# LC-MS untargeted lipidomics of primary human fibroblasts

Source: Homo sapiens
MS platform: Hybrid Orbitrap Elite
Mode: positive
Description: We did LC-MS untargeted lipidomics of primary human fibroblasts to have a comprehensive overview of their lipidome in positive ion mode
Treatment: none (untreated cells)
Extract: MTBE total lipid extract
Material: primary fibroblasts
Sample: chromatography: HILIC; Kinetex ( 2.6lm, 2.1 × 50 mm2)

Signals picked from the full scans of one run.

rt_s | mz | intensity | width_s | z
48 | 303.290 | 1.3e4 | 3 | -
48 | 517.279 | 1.3e4 | 7 | -
49 | 332.280 | 3.8e5 | 3 | 1
49 | 280.263 | 2.9e5 | 3 | -
49 | 296.256 | 1.4e5 | 7 | -
49 | 297.243 | 1.2e5 | 3 | -
49 | 306.300 | 1.2e5 | 4 | -
49 | 289.274 | 9.7e4 | 4 | -
49 | 338.342 | 6.7e4 | 3 | -
49 | 275.258 | 5.0e4 | 3 | -
49 | 292.285 | 4.2e4 | 2 | -
49 | 388.342 | 3.6e4 | 4 | 1
49 | 247.154 | 3.4e4 | 2 | -
49 | 209.190 | 3.2e4 | 4 | -
49 | 312.326 | 2.5e4 | 3 | -
49 | 320.149 | 2.5e4 | 3 | -
49 | 308.207 | 2.4e4 | 3 | -
49 | 253.216 | 2.2e4 | 7 | -
49 | 324.202 | 1.6e4 | 4 | -
49 | 311.186 | 1.5e4 | 7 | -
49 | 419.242 | 1.4e4 | 5 | -
50 | 282.279 | 1.9e6 | 2 | 1
50 | 310.311 | 2.4e5 | 3 | -
50 | 284.295 | 2.3e5 | 3 | 1
50 | 564.554 | 1.9e5 | 2 | -
50 | 565.567 | 1.8e5 | 3 | 1
50 | 537.535 | 1.4e5 | 3 | 1
50 | 387.193 | 1.1e5 | 3 | 1
50 | 352.321 | 6.9e4 | 2 | -
50 | 249.206 | 6.8e4 | 3 | -
50 | 350.327 | 5.7e4 | 3 | -
50 | 354.337 | 3.4e4 | 3 | -
50 | 404.220 | 3.0e4 | 3 | -
50 | 333.300 | 2.7e4 | 6 | -
50 | 319.284 | 1.7e4 | 7 | -
50 | 279.181 | 1.5e4 | 5 | -
50 | 235.154 | 1.5e4 | 3 | -
50 | 356.280 | 1.4e4 | 4 | -
50 | 364.342 | 1.4e4 | 7 | -
50 | 576.498 | 1.3e4 | 3 | -
51 | 298.274 | 1.8e6 | 2 | 1
51 | 324.290 | 9.3e5 | 2 | 1
51 | 256.264 | 2.6e5 | 3 | 1
51 | 326.305 | 2.6e5 | 3 | 1
51 | 318.240 | 2.2e5 | 3 | 1
51 | 293.196 | 1.8e5 | 3 | -
51 | 320.256 | 9.8e4 | 9 | 1
51 | 310.223 | 8.5e4 | 3 | -
51 | 307.263 | 6.8e4 | 3 | 1
51 | 296.264 | 6.6e4 | 2 | -
51 | 244.155 | 5.8e4 | 4 | -
51 | 307.248 | 4.7e4 | 4 | -
51 | 336.326 | 4.5e4 | 3 | -
51 | 382.343 | 4.5e4 | 3 | -
51 | 281.248 | 3.8e4 | 4 | -
51 | 340.296 | 3.8e4 | 6 | -
51 | 338.269 | 3.4e4 | 6 | 1
51 | 592.551 | 3.2e4 | 2 | -
51 | 384.359 | 2.5e4 | 3 | -
51 | 336.311 | 2.3e4 | 6 | -
51 | 397.379 | 2.3e4 | 7 | -
51 | 621.556 | 2.2e4 | 3 | -
51 | 311.258 | 2.1e4 | 6 | -
51 | 227.164 | 1.9e4 | 6 | -
51 | 212.201 | 1.9e4 | 5 | -
51 | 291.253 | 1.6e4 | 7 | -
51 | 339.301 | 1.5e4 | 7 | -
51 | 209.154 | 1.5e4 | 12 | -
51 | 328.285 | 1.4e4 | 7 | -
51 | 253.253 | 1.4e4 | 3 | -
51 | 211.169 | 1.4e4 | 5 | -
51 | 210.185 | 1.2e4 | 12 | -
51 | 280.264 | 2.1e6 | 3 | 1
51 | 297.262 | 1.1e6 | 3 | 1
51 | 279.232 | 5.8e5 | 4 | 1
51 | 308.295 | 5.4e5 | 5 | 1
51 | 294.243 | 4.3e5 | 12 | -
51 | 354.312 | 2.9e5 | 7 | 1
51 | 263.237 | 2.7e5 | 3 | 1
51 | 310.238 | 2.3e5 | 7 | 1
51 | 278.248 | 2.1e5 | 3 | -
51 | 292.227 | 1.8e5 | 3 | 1
51 | 369.348 | 1.8e5 | 7 | 1
51 | 312.253 | 1.7e5 | 3 | -
51 | 383.363 | 1.6e5 | 7 | 1
51 | 296.263 | 1.1e5 | 5 | -
51 | 593.525 | 8.7e4 | 4 | 1
51 | 355.332 | 8.7e4 | 7 | 1
51 | 251.237 | 7.1e4 | 4 | 1
51 | 261.221 | 6.9e4 | 7 | -
51 | 591.509 | 6.9e4 | 3 | 1
51 | 277.216 | 6.3e4 | 12 | 1
51 | 270.243 | 5.8e4 | 5 | 1
51 | 291.243 | 4.4e4 | 4 | -
51 | 328.248 | 3.9e4 | 21 | 1
51 | 296.249 | 3.4e4 | 5 | 1
51 | 291.268 | 3.0e4 | 6 | -
51 | 613.491 | 2.6e4 | 2 | -
51 | 296.267 | 2.5e4 | 2 | -
51 | 296.269 | 2.0e4 | 4 | -
51 | 320.258 | 1.9e4 | 5 | -
51 | 243.211 | 1.4e4 | 9 | -
51 | 211.133 | 1.3e4 | 7 | -
52 | 293.211 | 3.7e4 | 7 | -
52 | 268.227 | 3.4e4 | 4 | -
52 | 322.274 | 3.4e4 | 8 | -
52 | 275.201 | 3.1e4 | 8 | -
52 | 342.300 | 2.6e4 | 10 | 1
52 | 342.320 | 1.9e4 | 8 | -
52 | 227.128 | 1.7e4 | 7 | -
52 | 233.227 | 1.3e4 | 7 | -
52 | 300.290 | 1.3e4 | 7 | -
52 | 234.222 | 1.2e4 | 13 | -
52 | 229.143 | 1.2e4 | 5 | -
53 | 280.264 | 3.5e6 | 7 | 1
53 | 245.227 | 8.3e4 | 7 | 1
53 | 595.541 | 4.5e4 | 7 | 1
53 | 340.285 | 4.1e4 | 8 | 1
53 | 326.233 | 1.9e4 | 22 | -
53 | 383.327 | 1.8e4 | 9 | -
53 | 206.243 | 1.5e4 | 26 | -
53 | 352.296 | 1.3e4 | 7 | -
54 | 278.248 | 2.7e5 | 7 | 1
54 | 356.327 | 1.5e5 | 9 | 1
54 | 368.291 | 1.4e4 | 8 | -
55 | 312.253 | 2.3e5 | 9 | 1
55 | 371.363 | 1.8e5 | 9 | 1
55 | 385.379 | 1.3e5 | 9 | 1
55 | 357.348 | 6.5e4 | 10 | 1
55 | 295.246 | 5.9e4 | 12 | -
55 | 280.268 | 5.9e4 | 5 | 1
55 | 296.253 | 2.9e4 | 7 | -
55 | 228.196 | 2.7e4 | 12 | -
55 | 342.312 | 2.4e4 | 10 | 1
55 | 387.322 | 1.5e4 | 10 | -
55 | 240.196 | 1.4e4 | 7 | -
56 | 341.316 | 1.2e5 | 7 | -
56 | 315.272 | 3.2e4 | 10 | -
56 | 336.251 | 2.3e4 | 13 | -
56 | 401.337 | 2.3e4 | 10 | -
56 | 399.394 | 2.1e4 | 8 | -
56 | 386.301 | 1.8e4 | 10 | -
56 | 272.259 | 1.3e4 | 9 | -
56 | 280.264 | 2.1e6 | 5 | -
56 | 295.227 | 4.3e4 | 10 | -
56 | 308.222 | 4.0e4 | 14 | -
56 | 252.232 | 2.8e4 | 9 | -
56 | 415.353 | 2.3e4 | 7 | -
56 | 334.235 | 2.2e4 | 14 | -
56 | 371.327 | 1.5e4 | 13 | -
56 | 355.296 | 1.5e4 | 9 | -
57 | 343.332 | 2.0e5 | 9 | 1
57 | 373.306 | 3.8e4 | 6 | 1
57 | 370.306 | 3.3e4 | 12 | -
57 | 399.358 | 3.0e4 | 11 | -
59 | 385.342 | 3.5e4 | 10 | -
59 | 254.248 | 3.5e4 | 10 | -
59 | 287.269 | 1.2e4 | 6 | -
60 | 314.269 | 1.7e5 | 12 | -
60 | 214.180 | 5.2e4 | 10 | 1
60 | 265.201 | 1.4e4 | 11 | -
60 | 358.295 | 1.4e4 | 18 | -
60 | 396.314 | 1.4e4 | 16 | -
60 | 207.159 | 9.1e4 | 5 | -
60 | 200.165 | 7.5e4 | 9 | 1
60 | 359.327 | 6.7e4 | 8 | 1
60 | 357.311 | 4.7e4 | 10 | 1
60 | 387.358 | 3.8e4 | 12 | -
60 | 373.342 | 1.7e4 | 12 | 1
60 | 245.223 | 1.5e4 | 9 | -
61 | 401.374 | 3.1e4 | 8 | 1
61 | 372.322 | 3.0e4 | 15 | 1
61 | 224.186 | 2.6e4 | 4 | -
61 | 294.228 | 2.6e4 | 14 | -
61 | 249.170 | 2.2e4 | 6 | -
61 | 344.243 | 1.3e4 | 11 | -
62 | 394.353 | 4.3e4 | 5 | 1
62 | 344.316 | 2.0e4 | 5 | -
62 | 259.238 | 1.5e4 | 7 | -
62 | 375.322 | 1.3e4 | 11 | -
62 | 231.159 | 1.3e4 | 10 | -
63 | 228.160 | 1.6e4 | 7 | -
63 | 389.374 | 1.6e4 | 9 | -
64 | 408.368 | 2.8e4 | 6 | 1
64 | 363.311 | 2.3e4 | 5 | -
64 | 288.253 | 2.0e4 | 6 | -
64 | 214.144 | 1.9e4 | 5 | -
64 | 217.191 | 1.4e4 | 6 | -
65 | 380.337 | 5.1e4 | 7 | 1
65 | 352.306 | 3.4e4 | 6 | 1
65 | 335.279 | 2.0e4 | 6 | -
65 | 309.239 | 1.3e4 | 7 | -
65 | 251.186 | 1.2e6 | 5 | 1
65 | 266.233 | 3.9e4 | 5 | 1
65 | 280.248 | 2.5e4 | 6 | -
66 | 296.243 | 1.8e5 | 7 | 1
66 | 316.285 | 1.3e5 | 8 | 1
66 | 238.201 | 8.9e4 | 5 | 1
66 | 215.125 | 4.2e4 | 5 | -
66 | 244.191 | 2.2e4 | 6 | -
